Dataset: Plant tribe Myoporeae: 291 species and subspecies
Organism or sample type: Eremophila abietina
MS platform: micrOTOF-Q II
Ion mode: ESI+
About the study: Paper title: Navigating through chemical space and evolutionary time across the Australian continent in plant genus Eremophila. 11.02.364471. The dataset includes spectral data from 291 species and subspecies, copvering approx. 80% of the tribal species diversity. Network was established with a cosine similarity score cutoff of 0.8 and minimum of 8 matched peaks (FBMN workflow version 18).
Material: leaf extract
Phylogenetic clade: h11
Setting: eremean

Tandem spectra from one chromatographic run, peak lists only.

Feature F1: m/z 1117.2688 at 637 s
163.0374:5
291.0855:33
292.0875:4
309.0987:100
309.2371:3
310.0984:21
485.0862:3
639.1500:6

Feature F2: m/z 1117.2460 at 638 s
135.0503:3
163.0431:4
193.0394:4
291.0879:24
292.0871:6
309.0974:100
310.1064:18
311.1007:3
503.1749:3
625.6084:3

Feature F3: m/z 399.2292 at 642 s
81.0686:39
93.0696:62
95.0846:44
99.0808:34
107.0857:100
109.0992:45
111.0800:25
119.0834:31
121.0993:38
123.1151:53
133.1009:51
135.1154:45
145.1016:27
147.1156:66
148.1244:37
149.1283:28
151.1105:24
159.1136:36
173.1293:39
241.1933:48
269.1904:48
287.2026:78
288.2043:24
297.1823:59
301.2150:29
315.1966:52
329.2074:39
347.2184:74

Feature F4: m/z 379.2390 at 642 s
81.0709:38
93.0699:60
95.0841:53
107.0851:85
109.1007:48
119.0847:46
121.1019:81
123.1160:43
133.1004:58
135.0819:36
135.1178:79
145.1001:36
147.1140:43
159.1183:39
161.0962:36
171.1148:39
173.1321:42
175.1138:32
185.1302:50
241.1976:61
251.1816:41
269.1895:65
273.1519:32
287.1994:95
297.1840:50
315.1936:100
329.2092:32
347.2174:64

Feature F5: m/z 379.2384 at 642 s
81.0694:49
93.0702:65
95.0846:43
99.0804:30
107.0845:79
109.1002:43
119.0863:30
121.0993:70
123.1156:35
133.1010:56
135.1149:62
145.1002:39
147.1171:31
149.0945:30
159.1187:29
161.0980:32
161.1286:29
171.1156:35
173.1325:40
213.1256:32
241.1924:60
251.1791:33
269.1888:78
287.2025:98
297.1821:45
315.1956:100
329.2115:33
347.2220:59

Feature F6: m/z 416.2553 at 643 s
81.0683:9
93.0685:14
95.0859:11
105.0695:7
107.0842:26
119.0872:11
121.1011:11
123.1175:15
133.1026:8
135.1172:20
147.1167:15
148.1244:8
173.1305:8
183.1321:12
251.1766:12
269.1886:21
287.1996:33
288.2072:10
297.1802:21
298.1916:9
301.2200:16
303.2273:8
315.1933:46
316.1981:15
329.2098:40
330.2105:12
347.2212:100
348.2229:36

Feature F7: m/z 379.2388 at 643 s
81.0695:44
93.0701:64
95.0844:42
99.0786:32
107.0845:64
109.1009:37
119.0849:29
121.1014:50
123.1179:28
133.1021:56
135.0808:31
135.1161:67
145.1002:29
147.1160:36
159.1152:36
171.1156:30
173.1316:46
185.1325:29
191.1071:27
199.1460:28
213.1259:32
241.1941:79
251.1778:31
269.1896:81
287.1984:84
297.1838:50
315.1943:100
347.2209:57

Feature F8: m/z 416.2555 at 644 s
81.0697:9
93.0693:10
107.0853:19
109.1012:8
121.1032:8
123.1167:14
133.1030:8
135.1168:17
147.1156:8
159.1162:7
165.1291:8
241.1920:13
251.1751:11
269.1908:16
270.1939:8
273.1486:10
287.2006:27
288.2061:8
297.1835:19
301.2175:11
302.2199:7
315.1926:45
316.1985:21
329.2120:33
330.2116:14
347.2215:100
348.2274:30
349.2292:7

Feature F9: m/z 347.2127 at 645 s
81.0701:58
93.0690:44
95.0854:65
107.0836:69
109.0633:39
109.1005:31
119.0847:45
121.1010:48
133.1010:59
135.0804:33
135.1165:50
143.0818:30
147.1156:52
151.0766:96
159.1169:31
161.0943:27
165.0910:42
171.1131:33
173.1327:63
175.1091:28
191.1048:54
241.1953:28
251.1739:31
269.1899:49
287.1973:100
297.1885:46
315.1968:45
329.2123:37

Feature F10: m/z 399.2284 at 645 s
81.0703:42
93.0692:47
95.0839:47
105.0707:29
107.0863:87
109.1031:37
121.0994:45
123.1146:59
133.1003:49
135.1152:43
145.1017:32
147.1169:59
148.1207:41
161.1320:32
163.1103:36
173.1306:43
185.1290:33
241.1956:64
269.1942:53
287.1991:100
288.2050:29
297.1854:66
301.2177:33
315.1966:77
316.1994:32
329.2086:46
347.2257:73
348.2204:50

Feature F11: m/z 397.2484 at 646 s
81.0691:45
93.0702:50
95.0855:45
99.0805:45
107.0856:58
119.0841:23
121.1002:42
123.1166:42
133.0989:40
135.1144:50
145.0992:26
147.1175:26
159.1144:30
165.1249:26
173.1307:39
191.1080:23
241.1930:50
251.1784:41
269.1868:94
287.2001:98
288.2044:23
297.1864:65
301.2154:31
315.1948:90
316.1989:22
329.2126:28
347.2213:100
348.2223:31

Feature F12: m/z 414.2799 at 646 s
81.0677:5
93.0709:6
95.0850:9
107.0859:15
109.1009:6
121.1010:7
123.1169:13
135.1189:13
147.1171:7
169.1237:6
241.1942:7
259.2024:5
269.1896:16
273.1450:8
287.1984:25
288.2037:5
297.1863:14
301.2160:10
302.2219:5
311.1977:6
315.1939:46
316.2010:11
319.2308:5
329.2079:23
329.2671:5
330.2131:8
347.2219:100
348.2244:24
